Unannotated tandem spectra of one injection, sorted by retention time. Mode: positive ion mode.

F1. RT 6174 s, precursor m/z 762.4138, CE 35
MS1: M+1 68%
data = [(391.7451, 30), (392.4401, 100), (393.3514, 47), (461.3944, 34), (500.4175, 19), (518.2521, 54), (519.4157, 27), (592.2681, 21), (610.3751, 72), (611.3912, 28), (687.4796, 78), (688.4701, 41), (744.6130, 49), (745.6401, 34)]

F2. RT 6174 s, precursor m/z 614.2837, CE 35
data = [(293.1245, 18), (383.4704, 19), (429.3254, 26), (441.3802, 18), (469.3661, 19), (553.3987, 21), (555.1491, 30), (564.4762, 33), (567.4120, 74), (568.6115, 33), (569.6524, 31), (595.5379, 100), (596.5084, 47), (597.4150, 41)]

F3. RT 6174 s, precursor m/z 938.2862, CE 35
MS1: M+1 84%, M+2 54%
data = [(417.3007, 45), (431.1653, 21), (434.9371, 23), (459.2836, 40), (499.8878, 16), (793.6021, 20), (807.7292, 20), (863.7576, 17), (877.7534, 40), (879.3680, 28), (891.2546, 25), (892.1511, 30), (893.3940, 35), (919.7642, 100)]

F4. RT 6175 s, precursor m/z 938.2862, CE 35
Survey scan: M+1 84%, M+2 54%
data = [(267.0906, 23), (281.0456, 28), (325.1848, 27), (341.1403, 45), (355.2327, 100), (370.9711, 50), (429.0364, 97), (444.4959, 17), (445.1487, 27), (848.7183, 13), (888.6551, 25), (895.5757, 19), (920.6047, 45), (921.5577, 19)]

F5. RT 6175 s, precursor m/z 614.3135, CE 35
data = [(407.3251, 15), (527.7840, 15), (529.7458, 13), (553.6824, 16), (555.2516, 38), (564.4582, 18), (567.5988, 32), (568.6218, 33), (569.6318, 19), (577.7209, 16), (581.4500, 21), (595.4359, 100), (596.5444, 78), (597.4008, 18)]

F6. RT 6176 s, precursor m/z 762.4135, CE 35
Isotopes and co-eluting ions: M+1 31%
data = [(364.3821, 15), (392.2971, 100), (393.3411, 31), (461.2856, 35), (518.3795, 23), (519.4286, 15), (536.3248, 18), (592.4807, 19), (610.4696, 60), (611.4634, 44), (687.5314, 47), (688.5684, 57), (744.6254, 41), (745.6320, 36)]

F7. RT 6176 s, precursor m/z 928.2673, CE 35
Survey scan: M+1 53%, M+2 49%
data = [(429.1831, 26), (430.1016, 26), (509.3149, 22), (651.3657, 26), (663.5688, 23), (685.6735, 24), (827.5771, 24), (839.6644, 42), (868.0295, 32), (869.8617, 31), (891.6743, 51), (909.2296, 100), (910.0111, 39), (911.9913, 26)]

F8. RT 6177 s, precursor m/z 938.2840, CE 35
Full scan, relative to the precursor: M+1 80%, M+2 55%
data = [(267.0541, 19), (281.1598, 26), (325.0847, 36), (341.0781, 38), (355.2281, 72), (370.9827, 31), (417.4308, 17), (429.0200, 100), (444.9424, 33), (450.2043, 10), (502.9202, 8), (888.8843, 13), (920.7402, 51), (921.7736, 18)]

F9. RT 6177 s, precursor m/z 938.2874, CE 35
data = [(267.0238, 8), (281.0761, 25), (325.0513, 30), (341.1238, 43), (355.1458, 45), (371.0458, 25), (429.1378, 100), (431.0761, 11), (445.0804, 29), (683.7964, 8), (793.6344, 19), (888.4755, 8), (920.6502, 45), (921.5515, 9)]

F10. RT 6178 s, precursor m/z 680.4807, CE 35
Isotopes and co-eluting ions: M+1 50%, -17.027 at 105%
data = [(407.6557, 24), (426.6892, 41), (437.3309, 39), (481.4903, 36), (487.4224, 37), (548.9169, 29), (551.2526, 33), (568.3552, 51), (591.7009, 30), (619.6556, 29), (624.2913, 30), (653.1425, 27), (661.7083, 100), (662.4669, 96)]

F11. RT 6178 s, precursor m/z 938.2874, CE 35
data = [(341.0544, 36), (342.1237, 47), (355.2339, 65), (356.2810, 42), (370.8520, 45), (371.6854, 20), (429.1420, 100), (430.1099, 98), (444.9529, 47), (547.1097, 30), (881.6541, 22), (895.5903, 23), (921.6824, 68), (922.8497, 32)]

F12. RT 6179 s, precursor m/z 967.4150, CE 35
data = [(412.1187, 17), (437.4769, 15), (625.4553, 15), (685.6741, 16), (695.6474, 16), (711.5853, 18), (736.5947, 20), (738.7626, 17), (740.7404, 30), (920.4194, 20), (922.8460, 23), (932.0453, 16), (948.7259, 100), (950.0257, 20)]

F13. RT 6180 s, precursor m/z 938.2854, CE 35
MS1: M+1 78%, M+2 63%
data = [(281.0836, 25), (325.0691, 26), (341.0576, 69), (342.1122, 49), (355.1580, 69), (356.3024, 28), (429.1442, 75), (430.1806, 73), (445.8505, 40), (840.3793, 25), (879.7635, 28), (889.6157, 30), (921.7382, 100), (922.7736, 53)]

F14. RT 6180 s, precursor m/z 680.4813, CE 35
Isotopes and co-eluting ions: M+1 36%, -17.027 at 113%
data = [(437.4448, 100), (438.4483, 24), (534.5214, 26), (548.0029, 22), (551.5339, 22), (568.5184, 19), (591.4942, 16), (624.4781, 53), (635.4798, 26), (647.5576, 17), (648.4476, 46), (652.4459, 31), (661.7999, 64), (662.8625, 96)]

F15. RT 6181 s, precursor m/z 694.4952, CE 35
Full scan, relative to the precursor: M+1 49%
data = [(421.6995, 30), (422.3347, 29), (504.2847, 42), (540.2454, 46), (549.4802, 62), (581.4042, 47), (596.5515, 45), (616.4533, 32), (621.6703, 33), (634.8715, 100), (648.0353, 50), (650.5172, 31), (674.7618, 45), (677.2854, 84)]

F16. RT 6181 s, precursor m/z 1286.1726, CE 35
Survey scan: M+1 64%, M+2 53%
data = [(594.2036, 47), (828.3973, 41), (844.9733, 38), (985.7909, 35), (989.5059, 70), (995.8562, 32), (1009.7040, 41), (1069.4860, 34), (1095.6156, 59), (1108.9813, 67), (1170.0632, 27), (1225.4500, 36), (1242.2372, 100), (1249.8123, 41)]

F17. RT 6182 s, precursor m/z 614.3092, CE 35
data = [(479.5241, 16), (483.5424, 13), (550.3670, 14), (553.6299, 22), (554.8365, 26), (555.6265, 14), (564.1907, 17), (567.6241, 32), (568.6274, 14), (569.5769, 17), (583.5341, 17), (585.3935, 23), (595.4026, 100), (596.4943, 34)]

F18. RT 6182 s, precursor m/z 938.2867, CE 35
data = [(281.2418, 31), (325.2118, 34), (341.1454, 72), (355.0851, 84), (356.2312, 53), (370.9742, 31), (372.0228, 42), (429.0820, 63), (430.1462, 55), (838.0654, 25), (878.2516, 29), (879.9163, 29), (889.7664, 31), (921.7978, 100)]

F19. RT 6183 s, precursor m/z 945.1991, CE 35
data = [(565.5860, 100), (773.6768, 43), (801.9134, 24), (815.6252, 22), (825.6505, 25), (831.7661, 31), (870.5461, 22), (885.7631, 43), (887.7260, 30), (896.6491, 29), (899.4599, 23), (901.8104, 22), (927.7629, 72), (928.7141, 33)]

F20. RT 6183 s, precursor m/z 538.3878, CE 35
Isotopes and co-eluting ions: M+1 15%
data = [(282.3154, 83), (298.6982, 12), (316.3124, 12), (353.3781, 9), (385.0431, 12), (449.0233, 9), (466.5598, 13), (477.5485, 21), (481.1048, 13), (501.2800, 9), (502.4717, 17), (519.5044, 62), (520.5123, 100), (521.3931, 18)]

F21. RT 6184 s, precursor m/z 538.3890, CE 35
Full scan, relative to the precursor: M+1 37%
data = [(281.3191, 100), (299.2523, 26), (357.3773, 9), (419.2515, 10), (461.5317, 14), (466.3533, 8), (478.5607, 21), (496.4741, 9), (501.4078, 8), (519.4655, 57), (520.2012, 27), (520.8476, 27), (521.4891, 11), (523.3726, 8)]

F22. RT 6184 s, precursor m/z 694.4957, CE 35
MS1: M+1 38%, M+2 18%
data = [(374.0203, 35), (423.4752, 32), (455.7610, 35), (471.5660, 51), (496.8460, 31), (538.3040, 66), (554.5710, 32), (591.5138, 32), (607.8071, 27), (660.4621, 35), (675.7635, 93), (676.7450, 100), (677.8126, 61), (685.1520, 33)]

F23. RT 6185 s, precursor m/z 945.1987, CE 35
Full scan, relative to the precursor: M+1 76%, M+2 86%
data = [(393.3473, 14), (435.7400, 28), (566.3853, 23), (726.6193, 14), (827.5550, 12), (832.5597, 11), (886.6745, 20), (889.8627, 38), (892.2595, 12), (898.1609, 12), (903.5703, 17), (918.7515, 18), (928.7291, 100), (929.6767, 11)]

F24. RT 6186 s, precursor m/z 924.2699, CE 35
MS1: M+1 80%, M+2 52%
data = [(634.3329, 43), (635.5833, 39), (705.9791, 40), (707.4780, 54), (793.3571, 45), (804.8901, 61), (819.7508, 50), (835.6802, 93), (861.8953, 36), (865.7662, 45), (879.8054, 75), (905.1520, 52), (905.8493, 63), (906.8712, 100)]

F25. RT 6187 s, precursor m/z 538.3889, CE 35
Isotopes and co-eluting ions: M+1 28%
data = [(253.2723, 16), (281.3163, 36), (300.1828, 13), (367.2529, 11), (381.3763, 15), (393.3581, 13), (413.3348, 18), (429.3895, 11), (481.5294, 13), (497.5067, 15), (511.5328, 16), (520.5085, 33), (521.4559, 100), (522.5981, 54)]

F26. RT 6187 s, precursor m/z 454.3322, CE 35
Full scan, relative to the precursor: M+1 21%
data = [(363.3821, 1), (391.3274, 14), (423.3791, 100)]

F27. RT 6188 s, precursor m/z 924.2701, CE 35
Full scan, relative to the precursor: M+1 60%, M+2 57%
data = [(439.4036, 40), (506.7661, 36), (563.5131, 36), (737.8478, 54), (795.6595, 39), (796.6298, 37), (835.8765, 44), (836.6906, 58), (853.8760, 41), (863.7468, 36), (865.7891, 55), (905.7726, 100), (906.7222, 63), (907.9864, 40)]

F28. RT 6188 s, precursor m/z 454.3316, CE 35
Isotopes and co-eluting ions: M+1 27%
data = [(391.2959, 14), (423.3591, 100), (435.3632, 1)]

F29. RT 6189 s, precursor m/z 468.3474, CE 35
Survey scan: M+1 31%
data = [(315.2747, 1), (335.3588, 1), (363.4438, 1), (391.2976, 17), (423.3774, 100), (449.4093, 1), (450.3904, 1)]

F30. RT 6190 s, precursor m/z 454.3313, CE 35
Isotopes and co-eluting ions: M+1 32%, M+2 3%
data = [(363.3376, 1), (391.3116, 14), (423.3740, 100)]

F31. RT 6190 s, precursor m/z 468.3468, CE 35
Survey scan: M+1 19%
data = [(363.4401, 1), (391.3135, 17), (423.3608, 100), (449.4084, 1), (450.4238, 1)]

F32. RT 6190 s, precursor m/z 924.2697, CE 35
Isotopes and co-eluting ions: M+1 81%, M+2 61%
data = [(365.1602, 34), (493.5193, 35), (541.7095, 44), (619.0766, 51), (619.6779, 51), (719.3474, 47), (776.5704, 34), (835.7924, 39), (863.7659, 37), (865.7432, 100), (877.5110, 49), (905.5292, 50), (906.1356, 70), (907.0485, 53)]

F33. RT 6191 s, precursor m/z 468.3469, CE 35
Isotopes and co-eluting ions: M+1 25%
data = [(315.2892, 1), (335.2830, 1), (363.3558, 2), (391.4059, 19), (423.3724, 100), (449.4122, 1)]

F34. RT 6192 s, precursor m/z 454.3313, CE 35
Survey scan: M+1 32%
data = [(229.1844, 1), (391.3339, 11), (392.3238, 3), (423.4137, 100), (424.3406, 23)]

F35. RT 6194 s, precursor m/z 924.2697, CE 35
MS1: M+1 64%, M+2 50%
data = [(322.0389, 27), (428.9730, 59), (549.2578, 25), (734.4934, 24), (755.6597, 31), (778.4109, 28), (837.5263, 24), (849.6697, 24), (863.2820, 33), (867.7967, 34), (888.5196, 23), (906.0719, 25), (906.8309, 100), (907.8840, 76)]

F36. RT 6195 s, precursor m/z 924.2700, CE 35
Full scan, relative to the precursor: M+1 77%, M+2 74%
data = [(341.1203, 27), (356.1220, 34), (429.0999, 28), (430.1398, 36), (512.5371, 33), (551.3563, 26), (695.5689, 64), (795.4615, 29), (823.8292, 26), (866.0136, 27), (867.6036, 51), (879.6156, 45), (889.7973, 41), (907.8356, 100)]

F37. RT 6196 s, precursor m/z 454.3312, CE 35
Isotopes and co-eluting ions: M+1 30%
data = [(229.1496, 3), (285.2377, 2), (391.3071, 11), (392.4222, 4), (423.3660, 100), (424.3742, 33)]

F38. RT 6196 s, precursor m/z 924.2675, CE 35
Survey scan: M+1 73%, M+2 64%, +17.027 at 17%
data = [(355.1479, 41), (358.0424, 45), (429.1148, 49), (513.2426, 35), (669.9448, 54), (834.5134, 35), (866.3011, 53), (878.8113, 40), (880.8141, 39), (888.2394, 44), (889.0176, 54), (889.7431, 44), (906.8699, 100), (907.8468, 37)]

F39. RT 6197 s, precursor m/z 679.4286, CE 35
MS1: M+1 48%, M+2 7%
data = [(318.2268, 4), (321.3603, 3), (392.2966, 3), (405.4835, 5), (420.3556, 3), (431.4210, 3), (436.6775, 5), (437.3267, 100), (466.3890, 6), (533.5113, 4), (551.4889, 19), (577.4070, 9), (661.7047, 5), (662.6230, 5)]

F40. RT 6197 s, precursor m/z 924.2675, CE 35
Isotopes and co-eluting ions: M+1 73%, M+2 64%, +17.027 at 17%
data = [(371.2440, 26), (429.3408, 39), (430.1090, 28), (529.5748, 25), (559.4240, 22), (695.6992, 30), (825.5318, 34), (865.6464, 33), (868.0880, 31), (880.9147, 29), (881.6932, 22), (889.7821, 100), (907.5362, 56), (908.6551, 23)]

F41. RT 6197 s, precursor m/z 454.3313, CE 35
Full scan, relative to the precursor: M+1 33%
data = [(211.1220, 1), (229.1863, 8), (257.2665, 1), (285.2118, 4), (391.2914, 10), (392.4232, 4), (423.3494, 100), (424.3460, 37), (437.3838, 3)]

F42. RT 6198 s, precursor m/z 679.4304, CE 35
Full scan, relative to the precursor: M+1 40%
data = [(307.9476, 3), (318.3009, 6), (405.4827, 4), (420.3759, 7), (430.3977, 4), (437.4070, 100), (466.4982, 6), (516.3184, 3), (533.4150, 4), (551.4658, 20), (577.4479, 10), (647.4186, 4), (660.8738, 6), (661.8216, 10)]

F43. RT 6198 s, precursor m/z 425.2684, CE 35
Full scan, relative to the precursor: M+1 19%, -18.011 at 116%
data = [(213.1053, 5), (215.1953, 7), (241.1533, 6), (264.1616, 4), (297.1728, 88), (299.3107, 5), (315.2833, 3), (316.2896, 9), (330.3640, 4), (364.3480, 4), (392.4088, 4), (396.3512, 5), (407.2703, 100), (408.3261, 7)]

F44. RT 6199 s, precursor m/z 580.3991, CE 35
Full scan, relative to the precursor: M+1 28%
data = [(323.3569, 19), (391.2677, 17), (407.2291, 17), (505.5531, 11), (517.5220, 13), (520.5126, 22), (521.5599, 34), (535.5442, 14), (544.5178, 11), (548.8240, 12), (551.4928, 13), (561.5722, 100), (562.5859, 55), (563.5894, 18)]

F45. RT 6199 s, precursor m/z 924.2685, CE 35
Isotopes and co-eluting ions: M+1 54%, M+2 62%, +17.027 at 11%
data = [(429.0751, 50), (623.5305, 42), (695.7170, 71), (823.4844, 50), (825.6603, 56), (837.6844, 46), (859.2762, 52), (865.2731, 65), (865.9296, 62), (880.0583, 48), (888.9753, 67), (889.9130, 74), (907.6306, 100), (908.7516, 91)]

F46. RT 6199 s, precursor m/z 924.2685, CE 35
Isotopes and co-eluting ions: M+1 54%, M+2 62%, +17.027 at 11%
data = [(341.1873, 25), (355.2125, 30), (423.3032, 27), (429.2065, 58), (488.0219, 24), (749.4594, 25), (842.9410, 32), (867.8683, 26), (879.8394, 53), (881.9821, 54), (888.4789, 49), (890.2693, 36), (897.5375, 34), (907.2310, 100)]

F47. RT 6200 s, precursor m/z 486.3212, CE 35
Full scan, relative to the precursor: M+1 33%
data = [(183.1512, 2), (201.2076, 3), (229.1139, 46), (247.0057, 1), (285.2332, 9), (303.2863, 3), (395.3845, 2), (418.9952, 2), (423.2743, 24), (437.4573, 5), (441.3385, 2), (455.1426, 100), (467.4456, 4), (468.3755, 3)]

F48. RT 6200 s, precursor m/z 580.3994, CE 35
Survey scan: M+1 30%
data = [(324.2668, 14), (391.3646, 19), (432.9055, 13), (460.7454, 11), (496.5972, 12), (505.4714, 11), (519.4971, 16), (520.6131, 24), (521.5361, 15), (534.7165, 16), (544.9259, 16), (561.4449, 100), (562.5737, 79), (563.4752, 21)]

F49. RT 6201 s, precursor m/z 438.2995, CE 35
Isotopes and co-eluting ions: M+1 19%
data = [(210.1859, 1), (379.2533, 1), (389.3659, 5), (405.4007, 1), (407.2892, 100), (419.2909, 3), (420.4536, 2)]

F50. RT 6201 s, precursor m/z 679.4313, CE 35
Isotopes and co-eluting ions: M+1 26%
data = [(318.3467, 3), (321.3556, 4), (405.3943, 5), (420.3864, 7), (422.7056, 3), (437.3371, 100), (466.4771, 5), (551.1052, 5), (551.7245, 17), (560.5818, 4), (577.5404, 11), (647.6286, 5), (660.6541, 10), (661.5746, 8)]

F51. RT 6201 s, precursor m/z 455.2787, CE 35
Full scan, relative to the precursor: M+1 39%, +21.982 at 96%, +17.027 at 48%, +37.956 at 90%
data = [(159.1359, 2), (201.1922, 2), (211.1027, 1), (227.1979, 1), (229.1029, 17), (257.2945, 2), (285.1613, 8), (391.2560, 6), (392.4243, 2), (409.3331, 2), (423.3256, 100), (424.3672, 18), (436.4489, 2), (437.3243, 6)]

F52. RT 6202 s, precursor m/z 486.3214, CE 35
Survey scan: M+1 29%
data = [(159.1284, 5), (201.1301, 3), (229.1363, 63), (247.0613, 4), (285.2501, 8), (405.3869, 3), (422.7148, 5), (423.4188, 32), (437.2871, 8), (440.7984, 3), (454.7863, 37), (455.3887, 100), (467.4618, 7), (468.4417, 10)]

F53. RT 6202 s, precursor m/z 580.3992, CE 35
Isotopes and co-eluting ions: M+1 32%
data = [(281.3306, 11), (322.8262, 13), (377.4561, 11), (427.2928, 13), (449.4424, 13), (519.5478, 21), (520.5808, 13), (521.4146, 20), (533.3878, 15), (534.4033, 18), (535.5344, 20), (552.5925, 13), (561.4771, 100), (562.4572, 54)]

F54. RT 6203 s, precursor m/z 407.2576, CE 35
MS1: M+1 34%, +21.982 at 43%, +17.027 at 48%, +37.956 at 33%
data = [(161.0310, 15), (163.1322, 16), (227.1239, 17), (229.1327, 36), (247.1814, 20), (275.1434, 14), (299.1805, 79), (313.2589, 56), (323.2681, 20), (351.3776, 15), (361.4361, 30), (363.3861, 14), (379.2896, 66), (389.3504, 100)]

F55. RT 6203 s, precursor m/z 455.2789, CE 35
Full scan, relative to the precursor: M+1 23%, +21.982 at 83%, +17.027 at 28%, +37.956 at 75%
data = [(159.0694, 2), (183.2024, 1), (201.1235, 2), (211.1246, 2), (229.0512, 22), (257.3038, 2), (285.1821, 7), (391.3567, 5), (392.4506, 2), (395.2706, 2), (409.2933, 3), (423.3209, 100), (424.4490, 12), (437.4098, 5)]

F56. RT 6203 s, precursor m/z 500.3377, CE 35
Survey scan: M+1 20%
data = [(157.0963, 5), (228.2857, 5), (229.0886, 7), (288.1060, 8), (305.3127, 100), (311.2532, 7), (374.4224, 5), (416.0645, 17), (425.4987, 6), (429.2452, 6), (453.9943, 16), (472.2642, 11), (482.4510, 10), (486.3116, 7)]

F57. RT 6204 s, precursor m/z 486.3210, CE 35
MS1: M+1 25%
data = [(158.9917, 2), (201.0927, 2), (211.0789, 2), (229.1113, 43), (247.0797, 2), (285.1144, 6), (422.7478, 6), (423.4236, 26), (437.3183, 5), (441.4344, 2), (455.1704, 100), (457.4055, 2), (467.4118, 5), (468.4153, 4)]

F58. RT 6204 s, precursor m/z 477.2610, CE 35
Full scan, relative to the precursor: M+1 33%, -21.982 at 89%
data = [(251.1594, 4), (279.1495, 4), (293.2424, 6), (313.1420, 20), (325.2632, 21), (402.7587, 2), (407.3953, 4), (417.3278, 2), (427.2096, 2), (433.3714, 2), (445.2904, 100), (449.4795, 4), (458.7601, 4), (459.4718, 7)]

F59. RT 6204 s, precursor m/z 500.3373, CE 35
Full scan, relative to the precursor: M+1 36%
data = [(305.3011, 100), (347.2714, 7), (400.8318, 8), (441.3376, 7), (442.7140, 7), (453.9279, 8), (454.7635, 20), (455.5224, 14), (456.5178, 6), (457.5383, 11), (459.8642, 6), (464.2184, 6), (481.4525, 21), (482.5411, 18)]

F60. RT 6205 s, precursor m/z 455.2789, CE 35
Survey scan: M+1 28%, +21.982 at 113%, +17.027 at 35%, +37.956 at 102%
data = [(159.0956, 3), (183.0992, 2), (201.1737, 3), (211.1762, 2), (227.2784, 2), (229.0988, 27), (253.2553, 2), (257.2798, 2), (285.1968, 9), (409.3386, 3), (423.3156, 100), (424.3702, 9), (436.6773, 4), (437.3946, 7)]

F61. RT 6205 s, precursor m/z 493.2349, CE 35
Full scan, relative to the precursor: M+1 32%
data = [(309.1385, 16), (341.0680, 84), (391.3059, 26), (393.0993, 20), (433.3849, 21), (434.4341, 24), (435.4230, 26), (447.4099, 41), (449.3941, 26), (456.7719, 19), (461.3198, 90), (474.4456, 100), (475.5222, 83), (476.5434, 27)]

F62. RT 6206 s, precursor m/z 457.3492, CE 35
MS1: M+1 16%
data = [(229.2695, 12), (230.0957, 10), (261.1401, 100), (262.2229, 10), (327.1422, 12), (383.1436, 14), (397.1549, 9), (407.1542, 9), (411.5000, 7), (424.3126, 61), (425.2775, 35), (438.3300, 15), (439.3621, 48), (440.3450, 7)]

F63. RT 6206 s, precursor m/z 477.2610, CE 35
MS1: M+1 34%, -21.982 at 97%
data = [(251.1736, 6), (279.1259, 4), (293.2916, 6), (307.2874, 2), (313.2133, 23), (325.2426, 22), (401.2371, 2), (417.4094, 2), (419.4054, 4), (445.2845, 100), (446.3012, 2), (448.9204, 3), (458.4164, 3), (459.3429, 11)]

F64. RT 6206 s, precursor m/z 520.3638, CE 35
data = [(377.3685, 21), (416.7312, 17), (431.4462, 22), (432.3004, 22), (461.4590, 100), (462.3641, 29), (474.4656, 22), (476.4025, 29), (483.5733, 27), (490.4145, 23), (492.3812, 41), (501.5938, 59), (502.4211, 59), (505.3951, 30)]

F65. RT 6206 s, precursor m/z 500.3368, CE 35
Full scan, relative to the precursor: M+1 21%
data = [(183.1397, 9), (229.1631, 37), (271.2789, 12), (305.2959, 100), (320.2477, 10), (401.4278, 10), (422.3647, 39), (423.2725, 19), (428.7549, 9), (441.8817, 12), (454.8071, 21), (456.3632, 12), (481.5802, 25), (482.5685, 36)]

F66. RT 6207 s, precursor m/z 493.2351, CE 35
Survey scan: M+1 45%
data = [(341.2402, 99), (345.1775, 15), (349.0551, 16), (363.2063, 16), (405.3969, 29), (419.4234, 16), (433.3896, 57), (435.3401, 44), (443.1491, 19), (447.4724, 37), (461.3324, 82), (474.3948, 100), (475.4142, 95), (476.4542, 29)]

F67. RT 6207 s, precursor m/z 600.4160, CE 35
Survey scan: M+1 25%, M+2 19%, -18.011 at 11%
data = [(221.2754, 8), (223.2216, 6), (309.2786, 6), (391.2654, 11), (497.5248, 5), (507.4432, 47), (541.5751, 9), (543.4108, 12), (550.3652, 6), (553.5021, 6), (563.4077, 19), (571.4144, 7), (581.5456, 100), (582.6476, 27)]

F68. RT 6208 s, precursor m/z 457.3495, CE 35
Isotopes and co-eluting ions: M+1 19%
data = [(229.0747, 20), (230.1694, 17), (261.1805, 100), (286.2895, 11), (327.3293, 8), (383.3391, 10), (393.1330, 10), (401.3902, 8), (407.2013, 12), (408.2968, 8), (424.3188, 73), (425.3185, 31), (438.4554, 17), (439.4067, 26)]

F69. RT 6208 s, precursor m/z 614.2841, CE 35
data = [(391.6509, 13), (449.3970, 16), (483.5154, 12), (487.2679, 15), (553.4683, 31), (555.3087, 39), (567.5756, 26), (568.5594, 20), (569.5600, 24), (583.3600, 13), (586.6409, 20), (595.5379, 84), (596.4413, 56), (597.6395, 100)]

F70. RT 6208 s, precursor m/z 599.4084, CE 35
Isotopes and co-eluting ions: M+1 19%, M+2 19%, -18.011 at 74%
data = [(221.2503, 12), (265.1018, 10), (287.0870, 11), (371.3505, 38), (507.4894, 40), (510.1778, 10), (531.3868, 13), (539.5250, 15), (541.4053, 13), (549.3307, 26), (567.1254, 28), (580.6002, 75), (581.4702, 100), (582.5878, 14)]

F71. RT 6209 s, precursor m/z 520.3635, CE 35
data = [(175.0261, 21), (267.2791, 16), (286.3075, 17), (405.3867, 24), (407.9739, 18), (420.0855, 17), (422.1784, 28), (431.5145, 48), (457.5293, 30), (462.5498, 23), (477.4905, 29), (501.3768, 100), (502.5208, 100), (503.6628, 19)]

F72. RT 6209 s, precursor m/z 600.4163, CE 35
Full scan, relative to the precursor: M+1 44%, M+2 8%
data = [(221.1909, 18), (233.0925, 7), (287.3303, 7), (299.3137, 8), (352.3558, 11), (365.3768, 8), (391.3615, 10), (441.3815, 8), (507.4047, 100), (508.4540, 30), (520.4288, 8), (563.5836, 11), (581.5397, 66), (582.5090, 33)]

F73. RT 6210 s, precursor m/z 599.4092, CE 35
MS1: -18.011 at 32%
data = [(221.0831, 14), (359.2860, 8), (371.2746, 14), (373.4551, 9), (377.3615, 10), (391.3645, 7), (441.3763, 8), (507.4959, 91), (531.3442, 8), (549.3047, 10), (563.5513, 16), (567.3742, 9), (580.6182, 28), (581.5238, 100)]

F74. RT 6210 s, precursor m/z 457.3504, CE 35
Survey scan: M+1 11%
data = [(229.2049, 12), (230.1875, 9), (261.1214, 100), (262.1331, 12), (285.1488, 9), (286.2102, 13), (327.2389, 6), (397.2565, 7), (401.4571, 7), (407.2858, 13), (424.4466, 33), (425.4038, 18), (438.2968, 11), (439.3723, 40)]

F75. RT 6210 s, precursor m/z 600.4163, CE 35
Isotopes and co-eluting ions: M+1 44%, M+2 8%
data = [(221.2046, 25), (237.2545, 23), (325.2985, 17), (352.2997, 54), (353.3665, 13), (365.3702, 14), (507.6876, 32), (508.4371, 86), (509.4648, 23), (520.4709, 50), (543.5724, 12), (564.4837, 12), (582.4877, 100), (583.5405, 71)]

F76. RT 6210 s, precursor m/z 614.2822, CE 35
data = [(294.9782, 11), (449.4982, 16), (473.3100, 16), (515.5009, 12), (525.4036, 14), (553.5519, 19), (554.5287, 13), (555.4486, 32), (567.5966, 20), (569.4993, 17), (586.7003, 12), (595.4948, 100), (596.7433, 70), (597.6525, 100)]

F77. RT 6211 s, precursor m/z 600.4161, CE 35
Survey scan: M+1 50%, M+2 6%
data = [(221.1479, 21), (237.1975, 8), (281.3233, 6), (286.2448, 6), (352.2757, 15), (377.2571, 6), (391.4326, 7), (441.4565, 9), (507.4575, 100), (508.4408, 29), (520.4648, 13), (563.4924, 6), (581.4846, 50), (582.5469, 31)]

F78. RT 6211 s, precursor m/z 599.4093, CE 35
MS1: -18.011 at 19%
data = [(209.2296, 6), (221.1517, 16), (281.2518, 6), (299.2639, 6), (359.4047, 6), (373.3387, 6), (377.3975, 10), (391.3640, 6), (417.4744, 6), (441.5140, 6), (507.5170, 100), (563.5235, 11), (580.5617, 12), (581.5256, 90)]

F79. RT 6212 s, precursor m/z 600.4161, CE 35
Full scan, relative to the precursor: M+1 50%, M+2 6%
data = [(221.2368, 19), (237.1741, 35), (286.2758, 11), (299.3059, 11), (325.3915, 18), (352.2495, 43), (353.3320, 10), (507.3450, 30), (508.4544, 100), (509.5497, 20), (520.4147, 64), (543.5817, 10), (582.5101, 88), (583.5130, 44)]

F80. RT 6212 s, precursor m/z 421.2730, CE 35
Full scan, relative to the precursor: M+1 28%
data = [(237.1658, 9), (249.2556, 8), (263.0845, 15), (267.1461, 6), (269.2879, 44), (277.2291, 7), (295.2792, 7), (307.2531, 6), (347.3634, 8), (361.2955, 32), (371.3487, 16), (389.4359, 100), (393.3826, 100), (403.3803, 20)]

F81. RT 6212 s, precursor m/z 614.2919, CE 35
data = [(441.4694, 17), (449.2839, 31), (525.3799, 27), (539.6185, 15), (553.5420, 35), (555.5457, 27), (567.6458, 60), (568.7895, 15), (569.6143, 21), (583.4821, 15), (586.6200, 22), (595.6044, 100), (596.4646, 54), (597.6127, 92)]

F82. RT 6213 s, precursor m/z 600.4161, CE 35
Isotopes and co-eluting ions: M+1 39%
data = [(221.1970, 21), (222.2119, 9), (237.2125, 18), (299.2443, 11), (313.2550, 11), (325.3349, 12), (352.2914, 42), (353.4196, 11), (508.5152, 72), (520.4505, 54), (521.3651, 9), (564.4686, 11), (582.4698, 100), (583.4700, 38)]

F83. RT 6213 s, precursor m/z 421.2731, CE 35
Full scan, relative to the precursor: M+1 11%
data = [(237.1691, 7), (249.1110, 6), (263.2026, 12), (267.1847, 6), (269.2766, 44), (277.2622, 6), (295.3387, 6), (333.2964, 8), (347.3431, 6), (361.3168, 29), (371.3058, 14), (389.3696, 100), (393.3885, 92), (403.4074, 17)]

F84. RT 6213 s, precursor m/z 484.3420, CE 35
data = [(295.1122, 1), (357.3025, 1), (389.4621, 1), (393.4431, 9), (421.2104, 100), (435.3402, 1), (442.8024, 2), (452.3915, 2), (453.2521, 1), (465.3934, 3), (466.4454, 5)]

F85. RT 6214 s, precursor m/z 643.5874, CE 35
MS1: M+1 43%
data = [(415.3379, 12), (471.1915, 10), (503.3505, 11), (513.3740, 12), (543.7703, 11), (555.3574, 13), (556.3401, 17), (575.7138, 10), (581.5224, 20), (585.5357, 27), (596.9883, 12), (624.7316, 31), (625.6730, 100), (626.5637, 25)]

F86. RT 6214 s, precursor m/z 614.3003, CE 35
data = [(351.3214, 21), (449.4803, 25), (525.5209, 21), (553.4619, 24), (555.5512, 45), (556.5504, 22), (567.5527, 53), (568.6965, 22), (569.5149, 19), (578.9409, 19), (585.6359, 27), (595.5408, 100), (596.6384, 57), (597.5722, 81)]

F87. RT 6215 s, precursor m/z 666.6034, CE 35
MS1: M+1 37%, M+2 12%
data = [(296.2917, 17), (359.3167, 12), (377.3743, 15), (414.9382, 17), (500.0251, 30), (510.2404, 14), (537.7674, 20), (549.5447, 12), (591.2849, 16), (592.4799, 17), (610.4878, 50), (621.4990, 23), (647.9282, 25), (648.9749, 100)]

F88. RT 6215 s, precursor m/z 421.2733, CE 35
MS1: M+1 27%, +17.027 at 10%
data = [(237.2198, 8), (249.1879, 6), (263.2343, 12), (267.1073, 6), (269.1818, 40), (277.2538, 9), (291.1993, 6), (347.2473, 7), (361.3287, 32), (365.4389, 6), (371.2836, 20), (389.3293, 100), (393.3611, 91), (403.3535, 19)]

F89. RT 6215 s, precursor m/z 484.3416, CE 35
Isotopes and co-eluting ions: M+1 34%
data = [(311.0877, 2), (312.3012, 3), (357.4021, 4), (389.4301, 3), (400.3717, 2), (421.1854, 100), (423.4776, 3), (424.3308, 3), (426.4654, 3), (442.6723, 7), (448.3634, 3), (456.2872, 3), (465.4457, 11), (466.4226, 12)]

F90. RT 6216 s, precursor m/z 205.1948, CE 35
data = [(81.0668, 4), (93.0609, 2), (94.9783, 17), (97.0927, 1), (107.0635, 6), (109.0758, 23), (111.0676, 1), (121.0391, 14), (123.1339, 8), (135.1076, 36), (149.0595, 100), (163.1320, 9), (177.1867, 2), (187.1625, 1)]

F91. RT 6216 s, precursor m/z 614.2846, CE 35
data = [(423.0825, 27), (463.2762, 21), (509.4265, 22), (525.7471, 30), (539.3558, 39), (555.4979, 74), (567.6481, 56), (568.7097, 28), (583.5196, 40), (585.3685, 25), (586.4156, 37), (595.5078, 100), (596.4971, 89), (597.5608, 43)]

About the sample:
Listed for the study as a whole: Petroselinum crispum, blank sample
Acquired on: LTQ-FT (Thermo Fisher Scientific)
Run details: treatment: cultivation shelf grown; tissue: root; cultivar: Paramount
Dataset: LC-MS analysis of parsley
Repository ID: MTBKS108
